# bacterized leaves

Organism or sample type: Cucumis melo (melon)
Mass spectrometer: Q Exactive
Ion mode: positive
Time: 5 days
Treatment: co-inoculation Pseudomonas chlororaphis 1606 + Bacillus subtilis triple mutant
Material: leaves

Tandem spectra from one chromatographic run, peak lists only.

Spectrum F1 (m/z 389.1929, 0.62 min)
(121.0285 0.67) / (165.0547 0.21) / (182.0813 1.00) / (317.1162 0.04).

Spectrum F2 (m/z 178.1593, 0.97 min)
(88.0216 0.13) / (91.0544 0.37) / (119.0492 1.00) / (136.1380 0.08) / (149.9857 0.06) / (154.9419 0.08) / (172.9409 0.09) / (172.9537 0.26) / (178.1590 0.35).

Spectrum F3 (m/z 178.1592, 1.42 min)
(81.1038 0.01) / (88.0217 0.01) / (91.0543 0.06) / (119.0492 0.16) / (131.9738 0.02) / (151.8492 0.01) / (178.1592 1.00).

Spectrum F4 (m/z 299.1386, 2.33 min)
(221.1073 0.04) / (239.1180 0.11) / (249.1028 0.04) / (267.1129 1.00) / (299.1389 0.18).

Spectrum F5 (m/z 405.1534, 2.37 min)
(221.1484 0.02) / (253.0972 0.03) / (271.1083 0.04) / (281.0918 0.17) / (299.1002 0.03) / (309.0867 0.31) / (313.0799 0.02) / (327.0985 0.13) / (337.0848 0.04) / (355.0942 0.13) / (369.1488 0.03) / (387.1198 0.04) / (405.1534 1.00).

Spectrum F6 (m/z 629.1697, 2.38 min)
(123.8971 0.03) / (150.1201 0.03) / (159.9059 0.03) / (391.1016 0.04) / (409.1109 0.30) / (459.2663 0.04) / (597.1473 0.35) / (611.1582 0.05) / (629.1683 1.00).

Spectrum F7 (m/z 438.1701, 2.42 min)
(158.1458 0.06) / (166.0862 0.07) / (204.2189 0.06) / (209.0983 0.07) / (229.1340 0.40) / (257.1960 0.05) / (269.0074 0.06) / (271.1445 0.29) / (276.1218 0.06) / (289.1550 1.00) / (317.1508 0.13) / (383.9197 0.07) / (387.1025 0.06).

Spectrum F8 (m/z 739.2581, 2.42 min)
(83.9019 0.06) / (294.0841 0.08) / (325.1052 1.00) / (437.1437 0.13) / (739.2552 0.34).

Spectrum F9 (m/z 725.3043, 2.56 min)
(136.0757 0.02) / (138.0915 0.03) / (152.0707 0.21) / (166.0864 0.14) / (172.0394 0.12) / (182.0813 0.27) / (190.0503 0.03) / (194.0813 1.00) / (200.0916 0.03) / (204.0658 0.94) / (212.0919 0.98) / (259.1078 0.04) / (283.1079 0.05) / (301.1181 0.13) / (315.1338 0.06) / (319.1288 0.10) / (323.1031 0.03) / (325.1183 0.13) / (333.1446 0.09) / (343.1289 0.04) / (357.1448 0.11) / (508.2104 0.03).

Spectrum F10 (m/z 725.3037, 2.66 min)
(138.0913 0.04) / (152.0708 0.22) / (166.0864 0.15) / (172.0395 0.16) / (175.1479 0.04) / (182.0814 0.37) / (190.0500 0.03) / (194.0814 0.97) / (200.0919 0.04) / (204.0658 1.00) / (212.0920 0.86) / (259.1076 0.04) / (283.1076 0.06) / (301.1178 0.13) / (315.1332 0.06) / (319.1295 0.11) / (323.1016 0.05) / (325.1182 0.14) / (333.1444 0.11) / (343.1288 0.04) / (357.1446 0.12) / (508.2074 0.04).

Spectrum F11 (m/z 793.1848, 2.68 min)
(124.0924 0.02) / (141.1649 0.03) / (145.0285 0.03) / (155.0627 0.02) / (177.0549 0.12) / (179.0554 0.05) / (208.0583 0.05) / (234.0741 1.00) / (305.0433 0.06) / (365.0634 0.04) / (419.0759 0.06) / (428.4622 0.03) / (437.0844 0.30) / (455.0952 0.11) / (761.2717 0.03) / (775.1953 0.03) / (793.1901 0.72).

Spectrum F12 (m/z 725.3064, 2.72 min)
(122.0600 0.03) / (138.0549 0.03) / (138.0916 0.05) / (152.0708 0.04) / (154.0869 0.02) / (166.0865 0.10) / (172.0399 0.03) / (182.0815 1.00) / (194.0814 0.15) / (200.0919 0.11) / (204.0659 0.20) / (212.0921 0.14) / (301.1186 0.04) / (319.1293 0.04) / (323.1030 0.08) / (325.1184 0.09) / (333.1459 0.02) / (343.1289 0.02) / (357.1464 0.03) / (492.1745 0.02) / (494.1904 0.05) / (508.2084 0.08).

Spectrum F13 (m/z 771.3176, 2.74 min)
(136.0755 0.19) / (145.0290 0.17) / (177.0549 1.00) / (182.0815 0.97) / (194.0815 0.36) / (200.0923 0.13) / (207.0654 0.13) / (212.0919 0.35) / (259.1082 0.13) / (283.0600 0.21) / (301.1185 0.12) / (311.1026 0.12) / (313.0708 0.32) / (337.0715 0.14) / (339.0986 0.16) / (341.1144 0.16) / (343.1298 0.10) / (367.0825 0.10) / (371.1231 0.23) / (373.1389 0.21) / (508.1690 0.20) / (540.2015 0.17).

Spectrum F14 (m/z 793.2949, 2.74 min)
(168.0953 0.03) / (179.0553 0.12) / (183.2285 0.02) / (208.0582 0.11) / (222.0749 0.03) / (234.0740 1.00) / (389.1288 0.05) / (393.1065 0.05) / (440.7406 0.03) / (499.1953 0.03) / (630.6159 0.03) / (753.2236 0.03) / (761.2631 0.10) / (793.2887 0.10).

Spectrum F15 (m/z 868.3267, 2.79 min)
(136.0757 0.07) / (164.0709 0.10) / (414.1451 0.03) / (430.1374 0.03) / (431.1454 0.02) / (442.1429 0.03) / (443.1501 0.03) / (461.1614 0.03) / (476.1827 0.02) / (492.1707 0.06) / (502.1594 0.08) / (516.1422 0.03) / (519.1661 0.02) / (520.1711 0.04) / (531.1638 0.03) / (534.1868 0.03) / (535.1962 0.02) / (563.1907 1.00) / (564.1977 0.29) / (578.1779 0.12) / (656.2147 0.06) / (794.0439 0.02).

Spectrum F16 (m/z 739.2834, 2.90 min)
(166.0866 0.07) / (182.0815 0.09) / (194.0815 0.05) / (279.0757 0.07) / (281.0916 0.05) / (295.1068 0.13) / (325.1166 0.04) / (339.0966 0.08) / (341.1134 0.14) / (353.1151 0.05) / (367.0928 0.11) / (368.1004 0.62) / (369.1086 0.72) / (387.1190 0.05) / (399.1191 1.00) / (400.1268 0.63) / (401.1359 0.12) / (447.1390 0.05) / (475.1385 0.07) / (534.1874 0.24) / (566.2135 0.17) / (582.2104 0.10).

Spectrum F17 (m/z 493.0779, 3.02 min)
(139.0152 0.01) / (160.9975 0.05) / (179.0083 0.11) / (196.9740 0.14) / (243.0842 0.11) / (255.0159 0.38) / (255.1483 0.01) / (255.8372 0.01) / (261.0944 0.09) / (272.9821 0.19) / (341.0612 0.06) / (352.2808 0.01) / (379.1002 0.01) / (417.0695 0.31) / (422.4638 0.01) / (493.0775 1.00).

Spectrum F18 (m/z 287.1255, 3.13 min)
(88.0110 0.06) / (119.0860 0.09) / (129.0660 0.05) / (139.9574 0.05) / (147.1174 0.06) / (149.1328 0.06) / (173.1317 0.07) / (177.8574 0.06) / (201.1643 0.10) / (269.2253 0.08) / (287.1250 1.00).

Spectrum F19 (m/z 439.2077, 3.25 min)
(135.0680 0.15) / (163.0631 0.13) / (229.0969 0.29) / (243.1127 0.14) / (245.0916 0.43) / (256.0845 0.21) / (257.0920 0.31) / (258.0767 0.14) / (258.1006 0.13) / (271.1077 1.00) / (272.1158 0.14) / (276.0867 0.15) / (281.0908 0.26) / (287.1037 0.60) / (299.1030 0.48) / (300.1101 0.27) / (304.0797 0.22) / (305.1134 0.28) / (316.1063 0.15) / (317.1147 0.29) / (318.1230 0.28) / (335.1252 0.32).

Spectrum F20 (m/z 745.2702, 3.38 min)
(232.0955 0.03) / (279.0765 0.03) / (288.0854 0.03) / (302.1001 0.15) / (314.0637 0.30) / (327.0955 0.07) / (329.0869 0.30) / (368.9961 0.02) / (459.1741 0.02) / (542.1538 0.25) / (557.1813 0.04) / (574.1798 1.00) / (588.1964 0.34) / (589.2040 0.24) / (732.1042 0.03) / (745.2693 0.53).

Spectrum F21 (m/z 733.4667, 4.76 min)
(82.0141 0.03) / (88.0765 0.05) / (137.0597 0.15) / (180.0549 0.05) / (184.0744 0.05) / (238.0695 0.05) / (247.1308 0.09) / (277.1786 0.05) / (285.1454 0.05) / (301.1768 0.42) / (342.9995 0.05) / (391.2259 0.05) / (492.8531 0.05) / (589.4474 0.07) / (604.5311 0.05) / (715.4521 0.06) / (733.4686 1.00).

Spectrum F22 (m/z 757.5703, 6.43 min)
(86.0967 0.14) / (125.0001 0.06) / (137.0600 0.04) / (184.0737 1.00) / (185.0774 0.12) / (613.4445 0.02).

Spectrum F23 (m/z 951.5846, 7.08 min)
(91.0234 0.04) / (94.0696 0.05) / (137.0378 0.05) / (237.1381 0.06) / (239.1544 0.05) / (265.1342 0.08) / (287.0510 0.04) / (325.1551 0.20) / (327.1705 0.06) / (329.1104 0.05) / (380.8774 0.04) / (595.2552 0.25) / (613.2648 0.23) / (641.2620 1.00) / (673.2878 0.07) / (806.9062 0.05) / (845.9498 0.06) / (919.5554 0.29).

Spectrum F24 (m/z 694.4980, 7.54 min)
(327.0782 0.11) / (383.1415 0.25) / (439.2038 0.46) / (495.2664 1.00) / (551.3298 0.47) / (607.3922 0.50) / (663.4552 0.28).

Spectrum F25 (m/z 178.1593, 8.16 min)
(77.9127 0.02) / (88.0216 0.03) / (89.9639 0.01) / (90.9478 0.02) / (91.0544 0.02) / (100.8714 0.01) / (119.0492 0.08) / (131.9742 0.16) / (136.0768 0.02) / (149.9850 0.09) / (178.1592 1.00).

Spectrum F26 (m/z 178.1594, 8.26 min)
(81.8833 0.01) / (88.0215 0.05) / (90.9478 0.02) / (91.0542 0.01) / (113.9640 0.02) / (116.9430 0.01) / (119.0492 0.06) / (125.9608 0.01) / (131.9743 0.10) / (135.1048 0.01) / (149.1200 0.02) / (149.9848 0.06) / (178.1591 1.00).
